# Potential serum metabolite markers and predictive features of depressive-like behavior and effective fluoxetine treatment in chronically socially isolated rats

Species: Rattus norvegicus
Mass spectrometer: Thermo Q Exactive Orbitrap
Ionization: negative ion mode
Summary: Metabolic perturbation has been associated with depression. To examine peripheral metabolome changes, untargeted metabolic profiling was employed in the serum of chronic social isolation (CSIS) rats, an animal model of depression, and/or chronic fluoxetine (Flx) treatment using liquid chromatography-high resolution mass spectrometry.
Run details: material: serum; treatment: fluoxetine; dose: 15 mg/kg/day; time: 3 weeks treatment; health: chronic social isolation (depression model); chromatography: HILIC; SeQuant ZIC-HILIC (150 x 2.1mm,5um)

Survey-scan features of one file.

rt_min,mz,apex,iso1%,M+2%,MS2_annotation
1.18,185.1191,6.4e6,11,-,
1.18,141.1298,1.2e6,-,-,
1.18,311.2229,7.7e5,-,-,
1.24,335.2229,3.2e6,21,-,
1.24,61.9882,2.3e6,-,-,
1.24,201.0564,1.4e6,-,-,
1.24,157.0880,8.8e5,-,-,
1.24,187.1347,6.7e5,-,-,
1.29,271.2277,5.3e5,17,-,C16H31O3-
1.35,240.9792,5.8e7,7,4,
1.35,161.0229,5.5e6,-,-,
1.35,229.1449,2.0e6,-,-,
1.35,187.0984,1.3e6,-,-,
1.41,129.0570,3.2e7,-,-,
1.41,117.0570,1.2e7,-,-,
1.41,137.0255,1.0e7,-,-,
1.41,165.0565,3.7e6,-,-,
1.41,145.0517,2.7e6,-,-,
1.41,104.0445,2.5e6,-,-,
1.41,367.2130,5.3e5,-,-,
1.46,279.1634,5.2e6,13,4,
1.46,323.1896,5.8e5,-,-,
1.51,230.9972,3.7e8,8,-,
1.51,151.0410,6.5e7,8,-,
1.51,178.0518,4.7e7,-,-,
1.51,159.0672,7.4e5,-,-,
1.57,89.0250,1.3e9,2,1,
1.57,201.0235,1.4e8,-,-,
1.57,90.0283,4.4e7,-,-,
1.57,112.9869,2.0e7,-,-,
1.57,179.0565,1.1e7,-,-,
1.57,187.0426,2.7e6,-,-,
1.57,325.1841,2.2e6,-,-,
1.57,189.0776,1.8e6,-,-,
1.57,186.0464,6.2e5,-,-,
1.62,239.9975,5.0e6,7,-,
1.62,147.0674,4.9e6,8,-,
1.62,89.0284,4.1e6,-,-,
1.62,115.0413,2.7e6,5,-,
1.62,87.0094,2.2e6,-,-,
1.62,175.0619,2.1e6,-,-,
1.62,89.0026,1.7e6,-,-,
1.62,118.9054,1.5e6,-,-,
1.62,116.9084,1.5e6,-,-,
1.62,295.1295,6.5e5,-,-,
1.62,89.0159,6.0e5,-,-,
1.62,120.9024,5.8e5,-,-,
1.62,89.0354,5.4e5,-,-,
1.67,87.0458,5.1e6,-,-,
1.73,204.0670,1.5e6,-,-,
1.78,218.1038,2.1e7,-,-,
1.78,133.0519,1.4e7,6,-,
1.78,129.0207,2.0e6,-,-,
1.78,225.0442,5.8e5,-,-,
1.78,204.9816,5.5e5,-,-,
1.84,250.1120,1.5e6,-,-,
1.84,61.9882,1.5e6,-,-,
1.84,188.0936,1.2e6,-,-,
1.89,321.0436,2.2e6,14,-,
1.89,333.0075,8.0e5,-,-,C15H9O7S-
1.89,161.0466,7.4e5,-,-,
2.05,117.0207,1.4e8,4,1,
2.05,73.0296,5.0e7,2,-,
2.05,235.0461,3.4e6,7,-,
2.05,91.0293,1.3e6,-,-,
2.16,178.8813,8.1e5,-,-,
2.21,116.0366,1.5e6,-,-,
2.27,157.9019,6.1e5,-,-,
2.32,89.0250,1.5e8,-,-,
2.32,211.0288,7.1e6,6,4,
2.32,161.0466,5.4e6,6,3,C6H9O5-
2.37,242.9969,2.9e6,-,-,C9H7O6S-
2.43,222.0810,7.1e6,8,-,
2.43,181.0515,4.6e6,9,-,
2.43,217.0528,5.3e5,-,-,
2.48,188.0031,3.9e6,-,-,
2.54,87.0094,4.2e6,-,-,
2.54,160.0626,2.0e6,-,-,
2.65,607.4216,1.5e6,35,7,
2.65,273.0727,1.0e6,-,-,
2.65,227.0678,7.8e5,-,-,
2.65,233.0128,6.3e5,9,-,
2.65,263.0439,6.3e5,-,-,
2.70,579.3902,5.6e6,34,7,
2.70,87.0094,4.1e6,4,-,
2.70,256.0650,8.0e5,12,-,
2.76,89.0250,1.1e8,3,1,C3H5O3-
2.76,61.9882,3.1e6,-,-,
2.76,133.0518,1.3e6,5,-,
2.76,115.0049,1.0e6,-,-,
2.76,165.0235,8.9e5,7,-,
2.81,337.0540,1.9e6,14,-,
2.81,551.3584,1.4e6,36,7,
2.92,273.0074,8.8e6,11,4,
2.92,242.9969,3.2e6,9,4,C9H7O6S-
2.92,226.0184,2.4e6,9,4,
2.92,193.0511,6.6e5,11,-,
2.97,128.0366,2.6e7,0,1,
2.97,239.9975,3.7e6,9,3,C9H6NO5S-
2.97,182.0468,3.3e6,8,-,
2.97,129.0400,1.4e6,2,-,
2.97,215.1043,1.2e6,12,-,C9H16N2O4 [M-H]-
2.97,257.0780,1.1e6,11,-,
2.97,160.0413,1.0e6,-,-,
2.97,134.0504,9.6e5,-,-,
2.97,138.0572,7.2e5,7,-,
2.97,179.0027,5.8e5,-,-,
3.03,161.0466,1.1e6,6,25,
3.03,160.0447,9.2e5,-,-,
3.03,315.0478,7.9e5,10,-,
3.13,89.0250,8.2e7,-,-,
3.13,87.0093,2.1e6,-,-,
3.19,245.0126,6.0e6,9,5,
3.29,110.9771,2.1e6,-,-,
3.29,206.0463,5.4e5,11,-,
3.40,126.9063,3.7e7,-,-,
3.45,297.0977,7.2e6,13,2,
3.45,226.0183,5.7e6,11,4,
3.45,242.9969,2.9e6,9,5,C9H7O6S-
3.45,171.0420,1.9e6,7,6,
3.45,229.0389,1.1e6,-,-,
3.45,103.0047,1.1e6,-,-,
3.45,119.0318,6.0e5,-,-,
3.51,89.0250,1.8e8,3,1,
3.51,119.0361,7.7e7,4,1,
3.51,87.0093,1.6e7,4,2,
3.51,128.0365,1.4e7,5,-,
3.51,246.9917,6.4e6,7,4,
3.51,117.0206,4.7e6,5,4,
3.51,261.0071,4.6e6,11,-,
3.51,167.0357,2.0e6,-,-,
3.51,197.0322,1.9e6,-,-,
3.51,73.0296,1.8e6,4,-,
3.51,133.0517,1.7e6,6,-,
3.51,115.0049,1.5e6,-,-,
3.51,129.0569,1.5e6,6,-,
3.51,161.0464,1.0e6,8,-,C6H9O5-
3.51,225.0881,1.0e6,-,-,C10H13N2O4-
3.51,160.0447,8.8e5,-,-,
3.51,126.9371,8.8e5,-,-,
3.51,621.4012,6.5e5,45,-,
3.51,92.0350,6.5e5,-,-,
3.51,181.0515,6.3e5,-,-,
3.51,128.9342,5.9e5,-,-,
3.51,333.0072,5.6e5,-,-,
3.56,216.9816,3.6e8,7,5,
3.56,89.0249,1.7e8,4,1,
3.56,189.0412,4.5e7,7,1,
3.56,137.0254,2.2e7,8,1,
3.56,242.0131,1.2e7,8,4,
3.56,61.9882,1.1e7,-,-,
3.56,194.0463,6.0e6,-,-,C9H8NO4-
3.56,275.0229,4.8e6,9,3,Dihydro-ferulic acid sulfate; C10H12O7S [M-H]-
3.56,147.0310,4.6e6,6,-,C5H7O5-
3.56,172.9921,2.5e6,5,-,
3.56,93.0353,1.3e6,-,-,
3.56,129.0206,8.8e5,-,-,
3.56,174.0176,7.7e5,-,-,
3.56,273.0072,7.2e5,11,-,
3.56,112.9869,6.8e5,-,-,
3.56,96.9609,6.0e5,-,-,
3.61,73.0296,2.2e6,3,-,
3.61,210.0085,8.6e5,-,-,
3.61,122.9770,7.1e5,-,-,
3.77,89.0250,6.9e7,-,-,
3.83,61.9882,6.9e6,-,-,
3.83,146.0470,4.2e6,5,1,
3.83,382.2558,1.1e6,20,-,
3.83,195.0517,6.2e5,7,-,
3.88,61.9882,1.1e7,-,-,
3.88,188.0572,1.1e6,6,-,
3.94,354.2248,3.6e6,14,-,
3.94,187.0427,2.3e6,7,-,
3.94,186.0463,5.5e5,-,-,
3.99,217.0528,1.5e6,6,1,
3.99,247.0631,1.3e6,9,2,
3.99,88.0411,8.6e5,-,-,
3.99,131.0474,8.2e5,-,-,
3.99,194.0426,6.1e5,-,-,
4.04,61.9882,2.3e7,0,1,
4.04,146.9671,6.6e5,-,-,
4.09,61.9882,2.6e7,0,1,
4.15,61.9882,2.6e7,0,1,
4.15,346.0778,8.0e5,-,-,
4.20,283.0822,1.4e6,13,1,C13H15O7-
4.26,498.2893,3.7e6,27,3,
4.26,258.9916,1.8e6,8,4,C9H7O7S-
4.37,89.0249,5.1e7,4,-,
4.48,89.0250,5.3e7,-,-,
4.48,216.9816,1.6e6,8,5,
4.48,61.9883,1.4e6,-,-,
4.48,327.0721,5.9e5,15,-,
4.64,672.0749,2.0e6,30,15,
4.64,442.0383,5.5e5,17,8,
4.70,212.0030,6.5e7,8,5,
4.70,425.0118,3.0e6,17,8,
4.70,291.9590,7.9e5,8,8,
4.75,89.0250,4.5e7,-,-,
4.75,231.9923,1.2e6,8,3,C7H6NO6S-
4.92,89.0250,4.4e7,-,-,
